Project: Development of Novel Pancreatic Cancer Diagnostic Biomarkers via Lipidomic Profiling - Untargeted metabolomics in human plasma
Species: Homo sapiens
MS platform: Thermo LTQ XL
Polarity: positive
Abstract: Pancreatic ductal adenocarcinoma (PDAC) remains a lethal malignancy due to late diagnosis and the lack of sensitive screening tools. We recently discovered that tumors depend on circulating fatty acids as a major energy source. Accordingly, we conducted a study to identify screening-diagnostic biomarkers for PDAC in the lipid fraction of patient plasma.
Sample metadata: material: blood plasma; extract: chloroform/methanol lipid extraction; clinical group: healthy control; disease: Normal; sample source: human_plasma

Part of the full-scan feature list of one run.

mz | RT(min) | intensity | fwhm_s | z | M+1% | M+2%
157.083 | 8.26 | 4.3e5 | 23 | - | - | -
309.202 | 8.27 | 4.3e5 | 16 | - | - | -
279.158 | 8.37 | 4.9e6 | 45 | 1 | 17 | -
259.189 | 8.37 | 1.3e6 | 48 | - | - | -
205.085 | 8.37 | 1.0e6 | 45 | - | - | -
149.023 | 8.40 | 5.5e5 | 14 | - | - | -
270.315 | 8.43 | 5.5e6 | 17 | 1 | 19 | -
143.045 | 8.49 | 5.4e5 | 7 | - | - | -
287.313 | 8.57 | 3.3e6 | 33 | - | - | -
647.457 | 8.63 | 5.7e5 | 4 | - | - | -
143.056 | 8.67 | 4.3e5 | 5 | - | - | -
286.309 | 8.67 | 1.7e7 | 33 | - | - | -
143.051 | 8.72 | 5.0e5 | 6 | - | - | -
508.543 | 8.76 | 1.4e6 | 9 | 1 | 34 | -
149.023 | 8.76 | 4.7e5 | 12 | - | - | -
301.140 | 8.84 | 7.0e6 | 46 | 1 | 17 | -
281.171 | 8.87 | 1.4e6 | 49 | - | - | -
143.054 | 8.88 | 5.3e5 | 5 | - | - | -
157.083 | 8.91 | 6.2e5 | 34 | - | - | -
309.202 | 8.93 | 6.4e5 | 30 | - | - | -
143.050 | 8.95 | 6.1e5 | 8 | - | - | -
143.067 | 8.96 | 5.6e5 | 5 | - | - | -
463.446 | 9.07 | 7.3e6 | 9 | 1 | 26 | -
787.666 | 9.10 | 5.0e5 | 9 | - | - | -
813.682 | 9.12 | 6.9e5 | 19 | 1 | 48 | -
143.045 | 9.16 | 4.0e5 | 9 | - | - | -
122.125 | 9.19 | 4.1e5 | 12 | - | - | -
122.125 | 9.39 | 4.0e5 | 9 | - | - | -
149.023 | 10.18 | 4.7e5 | 66 | - | - | -
143.067 | 10.19 | 6.1e5 | 74 | - | - | -
205.085 | 10.27 | 8.7e5 | 495 | - | - | -
143.050 | 10.44 | 6.7e5 | 77 | - | - | -
143.045 | 10.48 | 6.4e5 | 9 | - | - | -
122.125 | 10.50 | 4.0e5 | 6 | - | - | -
143.063 | 10.59 | 5.9e5 | 9 | - | - | -
143.050 | 10.64 | 6.5e5 | 17 | - | - | -
157.083 | 10.81 | 7.7e5 | 237 | - | - | -
143.067 | 10.90 | 6.1e5 | 17 | - | - | -
259.189 | 10.96 | 1.1e6 | 450 | - | - | -
143.050 | 10.96 | 6.5e5 | 11 | - | - | -
143.067 | 11.06 | 6.1e5 | 11 | - | - | -
143.067 | 11.22 | 6.7e5 | 6 | - | - | -
413.265 | 11.22 | 4.6e5 | 59 | - | - | -
279.158 | 11.23 | 4.7e6 | 492 | 1 | 17 | -
149.023 | 11.24 | 5.0e5 | 399 | - | - | -
143.063 | 11.33 | 6.0e5 | 19 | - | - | -
143.045 | 11.34 | 6.4e5 | 19 | - | - | -
143.067 | 11.46 | 5.9e5 | 3 | - | - | -
143.049 | 11.49 | 6.4e5 | 3 | - | - | -
143.063 | 11.58 | 5.9e5 | 12 | - | - | -
143.045 | 11.60 | 6.6e5 | 12 | - | - | -
143.045 | 11.75 | 6.4e5 | 5 | - | - | -
143.063 | 11.77 | 5.3e5 | 5 | - | - | -
143.067 | 11.95 | 5.5e5 | 34 | - | - | -
143.049 | 12.30 | 7.1e5 | 34 | - | - | -
143.063 | 12.48 | 5.8e5 | 10 | - | - | -
143.048 | 12.62 | 7.2e5 | 5 | - | - | -
143.067 | 12.62 | 5.0e5 | 5 | - | - | -
143.046 | 12.68 | 7.8e5 | 49 | - | - | -
143.063 | 12.84 | 5.6e5 | 42 | - | - | -
143.048 | 13.22 | 7.3e5 | 4 | - | - | -
143.067 | 13.22 | 4.9e5 | 4 | - | - | -
122.125 | 13.38 | 3.8e5 | 52 | - | - | -
115.014 | 13.43 | 3.7e5 | 52 | - | - | -
122.125 | 13.49 | 3.7e5 | 7 | - | - | -
533.524 | 13.49 | 1.5e6 | 14 | 1 | 34 | -
143.063 | 13.55 | 5.3e5 | 3 | - | - | -
122.125 | 13.73 | 3.6e5 | 15 | - | - | -
157.081 | 13.74 | 8.0e5 | 89 | - | - | -
143.067 | 13.74 | 5.5e5 | 20 | - | - | -
90.976 | 14.06 | 4.4e5 | 117 | - | - | -
122.125 | 14.27 | 3.6e5 | 8 | - | - | -
143.067 | 14.35 | 5.7e5 | 36 | - | - | -
143.048 | 14.37 | 7.7e5 | 60 | - | - | -
143.064 | 14.60 | 6.1e5 | 6 | - | - | -
122.125 | 14.66 | 3.8e5 | 16 | - | - | -
143.048 | 14.67 | 7.4e5 | 4 | - | - | -
143.064 | 14.72 | 6.3e5 | 5 | - | - | -
143.045 | 14.76 | 7.5e5 | 5 | - | - | -
143.067 | 14.80 | 5.6e5 | 8 | - | - | -
143.063 | 14.91 | 6.3e5 | 3 | - | - | -
301.140 | 14.98 | 1.0e7 | 378 | 1 | 18 | -
281.171 | 14.98 | 2.0e6 | 504 | - | - | -
309.203 | 14.98 | 9.3e5 | 375 | - | - | -
143.046 | 14.98 | 8.1e5 | 117 | - | - | -
143.067 | 14.98 | 5.8e5 | 3 | - | - | -
413.265 | 14.98 | 5.2e5 | 217 | - | - | -
115.014 | 14.98 | 3.8e5 | 57 | - | - | -
122.125 | 14.99 | 4.0e5 | 8 | - | - | -
157.082 | 15.04 | 8.0e5 | 45 | - | - | -
143.064 | 15.05 | 6.3e5 | 3 | - | - | -
143.067 | 15.12 | 5.8e5 | 8 | - | - | -
143.063 | 15.15 | 6.2e5 | 47 | - | - | -
122.125 | 15.22 | 3.4e5 | 10 | - | - | -
115.014 | 15.25 | 3.9e5 | 97 | - | - | -
157.078 | 15.56 | 6.5e5 | 28 | - | - | -
157.067 | 15.59 | 3.2e5 | 7 | - | - | -
369.350 | 15.82 | 3.7e5 | 21 | - | - | -
209.051 | 15.88 | 6.4e5 | 591 | - | - | -
143.067 | 15.94 | 4.9e5 | 4 | - | - | -
100.998 | 15.94 | 2.6e5 | 5 | - | - | -
157.067 | 16.02 | 2.9e5 | 4 | - | - | -
100.998 | 16.08 | 2.8e5 | 5 | - | - | -
157.067 | 16.10 | 3.1e5 | 5 | - | - | -
90.976 | 16.18 | 3.0e5 | 5 | - | - | -
122.125 | 16.23 | 3.9e5 | 62 | - | - | -
157.083 | 16.25 | 7.0e5 | 17 | - | - | -
157.079 | 16.33 | 7.2e5 | 13 | - | - | -
90.976 | 16.46 | 3.8e5 | 16 | - | - | -
143.063 | 16.63 | 6.2e5 | 44 | - | - | -
143.049 | 16.71 | 8.2e5 | 7 | - | - | -
157.082 | 16.71 | 7.8e5 | 41 | - | - | -
143.067 | 16.71 | 6.2e5 | 7 | - | - | -
413.265 | 16.71 | 5.4e5 | 65 | - | - | -
90.976 | 16.71 | 3.7e5 | 13 | - | - | -
157.083 | 17.06 | 7.1e5 | 4 | - | - | -
185.092 | 17.26 | 1.5e6 | 492 | - | - | -
143.047 | 17.26 | 1.0e6 | 36 | - | - | -
143.067 | 17.26 | 6.5e5 | 22 | - | - | -
115.014 | 17.28 | 4.6e5 | 36 | - | - | -
157.079 | 17.29 | 7.9e5 | 24 | - | - | -
195.035 | 17.30 | 6.2e5 | 14 | - | - | -
466.533 | 17.40 | 1.9e6 | 11 | 1 | 33 | -
143.061 | 17.41 | 5.2e5 | 4 | - | - | -
90.976 | 17.55 | 2.8e6 | 9 | - | - | -
226.951 | 17.55 | 2.8e6 | 8 | - | - | -
294.938 | 17.55 | 5.6e5 | 2 | - | - | -
158.963 | 17.56 | 2.5e6 | 8 | - | - | -
83.046 | 17.60 | 5.0e6 | 13 | - | - | -
157.083 | 17.60 | 8.7e5 | 19 | - | - | -
145.017 | 17.71 | 2.1e7 | 10 | - | - | -
258.997 | 17.71 | 2.6e6 | 5 | - | - | -
189.096 | 17.72 | 3.2e7 | 8 | 1 | 11 | 14
205.074 | 17.72 | 2.7e7 | 10 | 1 | 7 | -
129.039 | 17.72 | 7.2e6 | 8 | - | - | -
161.065 | 17.72 | 6.1e6 | 8 | - | - | -
191.022 | 17.72 | 4.4e6 | 10 | - | - | -
177.043 | 17.72 | 2.4e6 | 10 | - | - | -
274.974 | 17.72 | 1.4e6 | 8 | - | - | -
147.050 | 17.72 | 1.3e6 | 4 | - | - | -
280.162 | 18.03 | 5.2e5 | 2 | - | - | -
121.085 | 18.12 | 8.7e5 | 19 | - | - | -
121.092 | 18.16 | 7.7e5 | 7 | - | - | -
121.086 | 18.32 | 8.9e5 | 6 | - | - | -
191.022 | 18.46 | 4.8e5 | 8 | - | - | -
121.085 | 18.49 | 8.9e5 | 6 | - | - | -
316.308 | 18.59 | 6.2e5 | 19 | - | - | -
191.022 | 18.64 | 5.1e5 | 6 | - | - | -
121.085 | 18.65 | 9.7e5 | 7 | - | - | -
143.067 | 18.66 | 5.7e5 | 46 | - | - | -
121.122 | 18.71 | 4.9e7 | 69 | - | - | -
121.086 | 18.98 | 9.2e5 | 13 | - | - | -
121.085 | 19.07 | 9.4e5 | 6 | - | - | -
143.067 | 19.29 | 6.2e5 | 16 | - | - | -
121.085 | 19.41 | 9.6e5 | 33 | - | - | -
62.068 | 19.42 | 6.3e5 | 4 | - | - | -
62.068 | 19.58 | 6.2e5 | 2 | - | - | -
62.068 | 19.66 | 5.7e5 | 3 | - | - | -
